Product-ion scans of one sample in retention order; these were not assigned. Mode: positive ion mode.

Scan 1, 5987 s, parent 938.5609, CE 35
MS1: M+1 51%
n	M/Z	Relative intensity
1	417.2153	30
2	453.3144	25
3	471.3395	49
4	557.5209	55
5	575.6525	50
6	675.5298	22
7	721.6750	42
8	739.4774	201
9	867.3657	23
10	884.9689	22
11	885.6220	144
12	903.4760	999

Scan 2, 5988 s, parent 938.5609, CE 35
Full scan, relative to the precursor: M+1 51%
n	M/Z	Relative intensity
1	471.2971	35
2	557.5699	20
3	575.5607	38
4	721.4822	48
5	739.4979	125
6	885.4681	96
7	903.4290	999

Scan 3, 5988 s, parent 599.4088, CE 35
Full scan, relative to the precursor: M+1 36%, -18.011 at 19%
n	M/Z	Relative intensity
1	233.1169	173
2	261.0958	133
3	291.1974	251
4	292.2327	157
5	377.3072	341
6	417.2875	243
7	431.3068	398
8	459.2548	135
9	499.3483	154
10	507.5052	150
11	541.5295	220
12	563.5411	202
13	580.7868	172
14	581.4807	999

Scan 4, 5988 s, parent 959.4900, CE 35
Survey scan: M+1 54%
n	M/Z	Relative intensity
1	471.3546	133
2	504.7013	23
3	527.3157	301
4	795.5092	999

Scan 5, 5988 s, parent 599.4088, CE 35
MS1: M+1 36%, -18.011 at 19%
n	M/Z	Relative intensity
1	209.2301	181
2	233.1887	276
3	299.2417	196
4	311.3651	127
5	377.3889	271
6	417.3611	201
7	431.3348	327
8	459.3533	143
9	507.4980	187
10	541.4169	369
11	557.4191	190
12	563.4909	171
13	581.4883	999
14	582.4609	535

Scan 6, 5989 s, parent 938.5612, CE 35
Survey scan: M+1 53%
n	M/Z	Relative intensity
1	417.2101	28
2	453.3079	26
3	471.3571	33
4	557.3543	45
5	575.5480	33
6	703.5773	22
7	721.4828	50
8	739.3429	137
9	867.9695	22
10	885.4946	116
11	903.4561	999

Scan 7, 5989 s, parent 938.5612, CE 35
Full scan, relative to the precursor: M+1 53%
n	M/Z	Relative intensity
1	471.4767	36
2	557.5381	23
3	575.5188	35
4	703.5761	25
5	721.5161	54
6	739.4078	129
7	884.9126	25
8	885.5538	88
9	903.4063	999

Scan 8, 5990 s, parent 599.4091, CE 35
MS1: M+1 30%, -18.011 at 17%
n	M/Z	Relative intensity
1	209.1053	115
2	221.1966	122
3	291.2020	187
4	292.2750	104
5	365.3065	106
6	377.2569	250
7	417.3780	164
8	431.2987	292
9	459.4255	99
10	507.4971	122
11	541.5148	197
12	557.5898	100
13	563.3714	185
14	581.3754	999

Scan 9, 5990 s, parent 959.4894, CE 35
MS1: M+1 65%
n	M/Z	Relative intensity
1	471.2145	139
2	527.4156	176
3	795.5073	999
4	915.6841	29
5	941.6019	25

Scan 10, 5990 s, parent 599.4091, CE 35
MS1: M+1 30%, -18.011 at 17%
n	M/Z	Relative intensity
1	209.1349	113
2	221.2029	152
3	233.2213	156
4	299.2279	119
5	365.3772	206
6	377.2999	319
7	391.3846	129
8	417.4179	141
9	431.3718	220
10	507.6035	148
11	541.4417	270
12	563.4704	170
13	581.5167	999
14	582.4753	334

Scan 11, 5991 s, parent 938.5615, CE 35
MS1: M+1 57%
n	M/Z	Relative intensity
1	416.9642	25
2	453.2558	35
3	471.4773	67
4	539.3465	22
5	557.6202	43
6	575.4543	39
7	703.6732	25
8	721.5598	43
9	739.3987	184
10	867.5547	45
11	885.4576	91
12	891.9063	25
13	903.3879	999
14	920.0656	24

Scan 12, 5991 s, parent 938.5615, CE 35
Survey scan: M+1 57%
n	M/Z	Relative intensity
1	471.4224	36
2	557.5365	28
3	575.5696	39
4	721.5964	33
5	739.4100	130
6	885.4053	97
7	903.4207	999

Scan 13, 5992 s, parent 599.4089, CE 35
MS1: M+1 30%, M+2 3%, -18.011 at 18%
n	M/Z	Relative intensity
1	209.0534	134
2	221.1495	126
3	249.2185	112
4	291.2344	120
5	365.2785	133
6	377.3151	231
7	417.5007	158
8	431.3284	307
9	459.3174	155
10	507.4722	175
11	541.5535	182
12	557.4900	123
13	563.6148	161
14	581.4318	999

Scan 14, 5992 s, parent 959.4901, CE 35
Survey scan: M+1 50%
n	M/Z	Relative intensity
1	471.3083	126
2	527.4196	307
3	760.3871	25
4	795.4642	999
5	796.0720	34
6	940.4290	20
7	941.5334	38

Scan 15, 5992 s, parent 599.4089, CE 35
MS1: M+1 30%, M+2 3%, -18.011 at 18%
n	M/Z	Relative intensity
1	209.1093	185
2	223.1133	180
3	363.3269	264
4	365.3794	248
5	377.3671	375
6	383.3722	169
7	431.3327	327
8	459.4528	171
9	507.4633	208
10	541.5714	263
11	557.4907	226
12	563.6776	179
13	581.5029	999
14	582.4612	609

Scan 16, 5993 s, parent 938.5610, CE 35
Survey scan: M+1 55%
n	M/Z	Relative intensity
1	417.1876	39
2	431.1733	33
3	453.4763	20
4	471.4661	67
5	557.5590	38
6	575.4835	52
7	703.4863	36
8	721.6479	36
9	739.5281	132
10	885.4448	127
11	903.4980	999
12	919.6583	31

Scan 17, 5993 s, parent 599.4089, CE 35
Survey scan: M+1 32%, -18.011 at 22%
n	M/Z	Relative intensity
1	209.0661	134
2	221.1156	140
3	233.1182	134
4	299.1974	114
5	377.3718	277
6	391.3575	116
7	413.4273	125
8	417.3876	175
9	431.3990	206
10	459.4240	138
11	507.3380	169
12	541.5542	141
13	563.4623	223
14	581.3825	999

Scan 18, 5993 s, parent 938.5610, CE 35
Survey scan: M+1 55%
n	M/Z	Relative intensity
1	471.3522	30
2	557.5091	24
3	575.5877	33
4	721.4053	49
5	738.9211	23
6	739.5742	113
7	885.6312	84
8	903.3970	999

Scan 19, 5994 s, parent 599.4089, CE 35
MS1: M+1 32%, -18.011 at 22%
n	M/Z	Relative intensity
1	221.1590	213
2	233.1450	210
3	249.1763	179
4	289.2585	194
5	363.3539	305
6	377.2833	390
7	379.4537	218
8	417.2903	215
9	431.4104	396
10	507.4097	201
11	541.4995	190
12	557.3594	416
13	581.5105	999
14	582.4925	747

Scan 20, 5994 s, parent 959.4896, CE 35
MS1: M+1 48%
n	M/Z	Relative intensity
1	471.3099	128
2	527.3446	183
3	795.5443	999
4	940.2202	21
5	941.7200	36

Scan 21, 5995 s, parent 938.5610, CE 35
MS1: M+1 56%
n	M/Z	Relative intensity
1	417.1697	40
2	471.4053	33
3	557.6299	26
4	575.6548	47
5	689.5850	25
6	721.4951	39
7	739.4080	161
8	771.7285	25
9	867.4493	21
10	884.6179	22
11	885.6004	104
12	903.4708	999
13	919.6974	47
14	920.4221	44

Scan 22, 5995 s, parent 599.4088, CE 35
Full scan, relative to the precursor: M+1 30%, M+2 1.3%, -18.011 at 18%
n	M/Z	Relative intensity
1	233.2345	147
2	291.2261	157
3	365.3106	135
4	377.3738	328
5	383.4221	141
6	417.4017	191
7	431.3820	382
8	459.4633	247
9	499.3943	139
10	507.5317	151
11	541.4906	252
12	563.6279	220
13	580.7698	196
14	581.4881	999

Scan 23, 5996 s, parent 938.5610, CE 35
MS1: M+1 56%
n	M/Z	Relative intensity
1	471.4899	47
2	575.5847	39
3	703.5765	28
4	721.5498	48
5	739.0071	41
6	739.6556	105
7	884.9769	25
8	885.6254	88
9	903.4039	999

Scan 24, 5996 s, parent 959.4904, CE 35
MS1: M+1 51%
n	M/Z	Relative intensity
1	471.2712	139
2	527.3384	231
3	631.6192	29
4	795.5916	999
5	912.4363	25
6	913.6143	24
7	941.0020	21

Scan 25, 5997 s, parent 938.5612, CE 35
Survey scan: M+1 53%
n	M/Z	Relative intensity
1	417.1777	87
2	453.2153	43
3	471.4139	110
4	557.6450	60
5	575.2632	58
6	635.4427	31
7	703.4540	30
8	739.3263	272
9	832.3074	34
10	867.4644	67
11	885.5483	101
12	903.4247	999
13	919.5641	133
14	920.6467	37

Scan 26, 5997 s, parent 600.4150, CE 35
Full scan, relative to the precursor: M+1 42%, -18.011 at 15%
n	M/Z	Relative intensity
1	209.2491	251
2	221.1851	263
3	223.1887	321
4	234.0869	301
5	363.2630	420
6	377.3339	365
7	431.4019	311
8	465.3792	280
9	541.4189	290
10	557.5524	547
11	563.5513	274
12	581.4882	999
13	582.5516	795
14	585.4266	359

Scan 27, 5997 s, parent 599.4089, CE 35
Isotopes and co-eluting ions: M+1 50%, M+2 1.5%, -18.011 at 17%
n	M/Z	Relative intensity
1	209.1619	123
2	221.1298	164
3	233.2459	130
4	299.2708	161
5	365.3518	141
6	377.3436	258
7	413.3853	132
8	417.3244	152
9	431.4292	307
10	507.4819	245
11	523.5149	144
12	541.4844	162
13	563.5382	214
14	581.3937	999

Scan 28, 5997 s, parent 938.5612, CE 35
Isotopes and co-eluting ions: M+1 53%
n	M/Z	Relative intensity
1	453.4559	20
2	471.4760	40
3	557.6207	29
4	575.5008	32
5	721.6252	47
6	739.4706	155
7	867.4747	21
8	885.4723	109
9	903.4395	999

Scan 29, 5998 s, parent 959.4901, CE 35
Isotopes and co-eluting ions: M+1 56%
n	M/Z	Relative intensity
1	471.3408	146
2	527.3649	92
3	665.2902	27
4	725.5311	20
5	795.5867	999
6	912.9112	30
7	915.7531	27
8	940.6008	49

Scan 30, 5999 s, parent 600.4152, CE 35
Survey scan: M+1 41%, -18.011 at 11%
n	M/Z	Relative intensity
1	209.2217	421
2	221.0966	215
3	223.1503	326
4	233.1452	294
5	234.1366	346
6	299.2944	336
7	363.3034	461
8	377.3292	292
9	379.4194	278
10	417.3757	279
11	465.2635	262
12	557.4459	731
13	581.4693	999
14	582.4780	910

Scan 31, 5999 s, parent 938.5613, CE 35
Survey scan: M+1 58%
n	M/Z	Relative intensity
1	453.4099	31
2	471.3907	98
3	489.4402	33
4	557.7542	55
5	575.5070	74
6	703.5682	55
7	719.6384	39
8	721.4774	91
9	739.4790	235
10	885.4451	119
11	891.9363	38
12	903.3917	999
13	919.7883	54
14	920.5319	46

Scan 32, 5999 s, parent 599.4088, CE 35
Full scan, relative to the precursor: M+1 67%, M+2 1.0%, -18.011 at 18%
n	M/Z	Relative intensity
1	209.1730	98
2	221.1175	89
3	233.1988	117
4	246.9974	89
5	287.1891	81
6	299.2892	82
7	377.3932	260
8	417.3472	155
9	431.4250	218
10	459.3552	104
11	507.4291	170
12	541.5473	187
13	563.5025	222
14	581.3871	999

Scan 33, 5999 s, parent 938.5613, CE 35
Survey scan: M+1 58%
n	M/Z	Relative intensity
1	453.3862	20
2	471.3318	47
3	557.6875	27
4	575.5667	47
5	703.4974	22
6	721.4760	58
7	739.4045	164
8	885.6161	128
9	903.4385	999

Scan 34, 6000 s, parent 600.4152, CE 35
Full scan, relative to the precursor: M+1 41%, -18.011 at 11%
n	M/Z	Relative intensity
1	209.1277	293
2	219.0694	264
3	223.1234	310
4	234.1200	564
5	273.2152	214
6	299.3113	229
7	362.3181	233
8	363.3561	632
9	379.3403	258
10	465.3358	297
11	557.4819	482
12	582.4559	999
13	583.4688	527
14	585.4382	413

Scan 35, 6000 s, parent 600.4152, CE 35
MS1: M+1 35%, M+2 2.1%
n	M/Z	Relative intensity
1	209.2388	307
2	221.0759	202
3	233.0962	223
4	234.1523	231
5	363.3965	394
6	377.3042	200
7	431.3578	230
8	539.3471	189
9	557.4217	343
10	563.5529	224
11	564.4976	200
12	581.4439	999
13	582.5296	739
14	585.4334	227

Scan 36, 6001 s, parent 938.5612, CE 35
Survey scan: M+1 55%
n	M/Z	Relative intensity
1	417.1435	67
2	471.4233	105
3	557.5447	36
4	575.5873	83
5	703.4234	33
6	721.4419	64
7	738.8726	54
8	739.5938	180
9	820.7521	50
10	885.5562	171
11	893.6064	40
12	903.4391	999
13	919.4454	53
14	920.5036	73

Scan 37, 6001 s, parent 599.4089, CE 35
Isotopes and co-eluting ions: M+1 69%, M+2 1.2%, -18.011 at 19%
n	M/Z	Relative intensity
1	209.1689	143
2	220.9701	174
3	233.1281	145
4	365.4034	143
5	377.3636	303
6	391.2580	121
7	417.4344	260
8	431.4872	303
9	459.3212	126
10	507.5220	182
11	541.4572	232
12	563.4579	268
13	580.8507	180
14	581.5469	999

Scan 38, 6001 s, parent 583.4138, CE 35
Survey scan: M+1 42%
n	M/Z	Relative intensity
1	167.0818	120
2	221.1500	122
3	233.1038	173
4	311.2613	179
5	351.4101	192
6	363.2917	298
7	377.3079	644
8	389.2587	119
9	429.3146	159
10	490.3441	494
11	491.4268	580
12	547.5814	122
13	564.6532	474
14	565.5246	999

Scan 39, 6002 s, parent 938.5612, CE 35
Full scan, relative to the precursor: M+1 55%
n	M/Z	Relative intensity
1	471.3657	59
2	557.5572	35
3	575.5955	58
4	703.5441	27
5	721.5510	70
6	739.3990	196
7	867.7252	26
8	885.4627	119
9	903.4094	999

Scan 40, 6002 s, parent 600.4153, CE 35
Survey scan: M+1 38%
n	M/Z	Relative intensity
1	209.1962	301
2	221.1935	233
3	223.2123	329
4	234.2074	357
5	299.2494	233
6	363.3213	380
7	377.3250	359
8	431.2906	289
9	507.3066	274
10	541.5409	225
11	557.4114	637
12	581.4653	999
13	582.4788	941
14	585.4648	307

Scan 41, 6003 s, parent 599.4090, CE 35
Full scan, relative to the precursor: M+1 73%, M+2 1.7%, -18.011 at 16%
n	M/Z	Relative intensity
1	209.1317	110
2	221.2012	107
3	233.2144	120
4	235.1733	98
5	365.3988	140
6	377.3444	267
7	417.4218	145
8	431.5138	254
9	459.3954	146
10	507.5425	168
11	541.5748	166
12	557.5005	95
13	563.5587	145
14	581.4194	999

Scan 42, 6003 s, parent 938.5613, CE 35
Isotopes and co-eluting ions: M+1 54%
n	M/Z	Relative intensity
1	417.0582	50
2	453.3300	57
3	471.5365	60
4	557.4807	85
5	575.4285	133
6	721.5472	121
7	739.5750	266
8	775.6126	34
9	849.3869	44
10	867.4152	62
11	885.5996	195
12	903.4224	999
13	919.6530	107
14	920.5924	31

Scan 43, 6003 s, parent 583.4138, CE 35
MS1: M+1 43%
n	M/Z	Relative intensity
1	167.0854	156
2	233.2585	188
3	259.0872	125
4	311.2678	132
5	351.3100	242
6	363.3044	250
7	375.3098	130
8	377.3279	529
9	429.3553	113
10	443.4182	122
11	490.4269	487
12	491.4928	491
13	564.5094	348
14	565.5103	999

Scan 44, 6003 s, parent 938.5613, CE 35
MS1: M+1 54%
n	M/Z	Relative intensity
1	453.4214	24
2	471.3445	57
3	557.5613	36
4	575.6111	57
5	703.5753	26
6	721.5043	59
7	739.4316	185
8	867.5924	25
9	884.9099	25
10	885.6376	94
11	903.4312	999

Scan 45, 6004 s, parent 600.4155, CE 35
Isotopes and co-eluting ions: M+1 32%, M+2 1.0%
n	M/Z	Relative intensity
1	209.1650	272
2	221.2429	256
3	223.2488	286
4	234.1716	227
5	363.2767	480
6	377.3916	281
7	379.3023	211
8	431.3564	318
9	507.3469	252
10	541.5159	215
11	557.4116	416
12	581.4892	999
13	582.4933	613
14	585.4868	315

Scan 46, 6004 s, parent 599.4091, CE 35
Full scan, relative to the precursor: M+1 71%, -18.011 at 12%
n	M/Z	Relative intensity
1	209.0459	150
2	221.1686	118
3	233.2019	108
4	299.1919	116
5	365.3599	109
6	377.3665	334
7	391.4080	107
8	417.3361	134
9	431.3512	284
10	459.4611	130
11	507.4676	202
12	541.5502	320
13	563.5575	166
14	581.4470	999

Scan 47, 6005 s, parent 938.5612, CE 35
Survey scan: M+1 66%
n	M/Z	Relative intensity
1	471.4000	70
2	557.6223	61
3	575.5704	85
4	703.4930	54
5	721.6300	79
6	739.4334	295
7	867.5211	73
8	885.1563	66
9	885.7824	51
10	902.7996	50
11	903.5560	999
12	919.5365	122
13	920.4918	79
14	921.3994	45

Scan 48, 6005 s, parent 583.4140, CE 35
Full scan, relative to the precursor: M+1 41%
n	M/Z	Relative intensity
1	209.1600	118
2	233.0420	189
3	311.2919	138
4	351.3370	189
5	363.2032	201
6	375.2934	152
7	377.4352	420
8	429.4961	137
9	443.4725	109
10	490.5094	387
11	491.5156	401
12	547.5803	156
13	564.4600	192
14	565.4874	999

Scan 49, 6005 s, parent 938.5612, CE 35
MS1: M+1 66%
n	M/Z	Relative intensity
1	453.4769	23
2	471.4106	62
3	557.5076	58
4	575.5182	80
5	703.5347	33
6	721.5989	75
7	739.5385	254
8	867.6479	27
9	885.5212	119
10	903.4538	999

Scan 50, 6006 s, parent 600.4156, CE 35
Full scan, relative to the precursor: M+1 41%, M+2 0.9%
n	M/Z	Relative intensity
1	197.1310	346
2	209.2221	377
3	221.1613	296
4	223.1689	417
5	233.2827	336
6	234.1743	330
7	363.3796	497
8	377.3773	427
9	417.4104	331
10	557.3576	735
11	567.4439	396
12	581.5186	999
13	582.5585	847
14	585.5864	330

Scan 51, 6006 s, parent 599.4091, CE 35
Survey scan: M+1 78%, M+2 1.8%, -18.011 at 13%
n	M/Z	Relative intensity
1	209.1118	121
2	221.1777	131
3	233.2009	171
4	365.3438	135
5	377.3411	364
6	379.3801	125
7	383.3956	129
8	417.3813	177
9	431.3276	315
10	507.3315	280
11	541.6304	170
12	557.4855	140
13	563.4573	202
14	581.4599	999

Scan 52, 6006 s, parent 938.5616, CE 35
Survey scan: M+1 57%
n	M/Z	Relative intensity
1	453.3524	45
2	471.3816	108
3	575.4639	179
4	635.5252	36
5	639.7731	28
6	675.7708	35
7	721.4837	84
8	739.4527	282
9	867.4230	51
10	885.5273	126
11	891.8144	33
12	903.4035	999
13	919.5612	41
14	920.3668	118

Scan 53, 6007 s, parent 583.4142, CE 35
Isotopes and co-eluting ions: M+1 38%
n	M/Z	Relative intensity
1	167.0806	120
2	209.0461	118
3	233.2248	118
4	311.2057	160
5	351.2628	175
6	363.3291	177
7	375.4609	128
8	377.3299	372
9	389.4000	99
10	429.3812	173
11	490.4399	644
12	491.4737	444
13	564.6339	423
14	565.5357	999

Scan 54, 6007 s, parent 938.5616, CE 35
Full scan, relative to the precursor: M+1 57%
n	M/Z	Relative intensity
1	453.4639	32
2	471.4139	79
3	557.5182	69
4	575.5272	92
5	703.6520	39
6	721.5054	106
7	739.4250	261
8	867.4925	29
9	885.4764	145
10	903.4567	999

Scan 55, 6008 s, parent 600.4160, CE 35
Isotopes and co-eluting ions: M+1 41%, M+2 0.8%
n	M/Z	Relative intensity
1	209.1244	355
2	219.1497	267
3	233.1560	228
4	299.1436	258
5	363.4032	548
6	431.4580	308
7	465.4592	304
8	507.4797	271
9	539.5751	225
10	557.4097	623
11	563.4418	237
12	581.4766	999
13	582.5159	740
14	585.5823	255

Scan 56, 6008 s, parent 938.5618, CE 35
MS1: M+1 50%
n	M/Z	Relative intensity
1	417.3019	27
2	453.4129	52
3	471.3606	151
4	557.4422	76
5	575.5247	106
6	703.4228	41
7	721.4974	78
8	739.5364	318
9	867.3770	45
10	885.5529	143
11	902.9081	127
12	903.6157	999
13	919.6929	40
14	920.8061	29

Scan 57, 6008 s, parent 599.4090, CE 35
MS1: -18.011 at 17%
n	M/Z	Relative intensity
1	197.0060	104
2	221.0980	160
3	233.1281	147
4	275.0695	110
5	365.4425	168
6	377.3149	176
7	417.3554	181
8	431.4097	342
9	459.4589	122
10	507.4116	270
11	541.4807	281
12	563.3600	224
13	580.7682	214
14	581.4770	999

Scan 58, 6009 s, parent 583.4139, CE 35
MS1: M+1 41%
n	M/Z	Relative intensity
1	167.0607	112
2	233.1983	207
3	311.2906	122
4	345.3157	103
5	363.2989	199
6	375.3898	122
7	377.2365	507
8	429.2583	99
9	443.4379	161
10	490.4164	391
11	491.4643	567
12	547.6124	99
13	564.6132	296
14	565.5783	999

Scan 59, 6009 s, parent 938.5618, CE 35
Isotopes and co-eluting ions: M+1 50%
n	M/Z	Relative intensity
1	453.3575	40
2	471.3839	87
3	489.3478	20
4	557.5170	81
5	575.5293	108
6	703.5468	43
7	721.5641	94
8	739.4439	284
9	867.7018	32
10	885.6418	110
11	903.4488	999

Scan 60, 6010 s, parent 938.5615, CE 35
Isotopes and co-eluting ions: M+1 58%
n	M/Z	Relative intensity
1	453.3883	42
2	471.3801	120
3	539.4355	28
4	557.4432	69
5	575.5583	118
6	703.4729	55
7	720.8334	25
8	721.6443	50
9	738.9742	63
10	739.5958	226
11	867.3079	22
12	885.3943	141
13	903.5184	999
14	920.3954	36

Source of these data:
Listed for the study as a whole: Petroselinum crispum, blank sample
Mass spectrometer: LTQ-FT (Thermo Fisher Scientific)
Sample: treatment: cultivation shelf grown, 15N labeled; organism: Petroselinum crispum; tissue: shoot
Study: LC-MS analysis of parsley
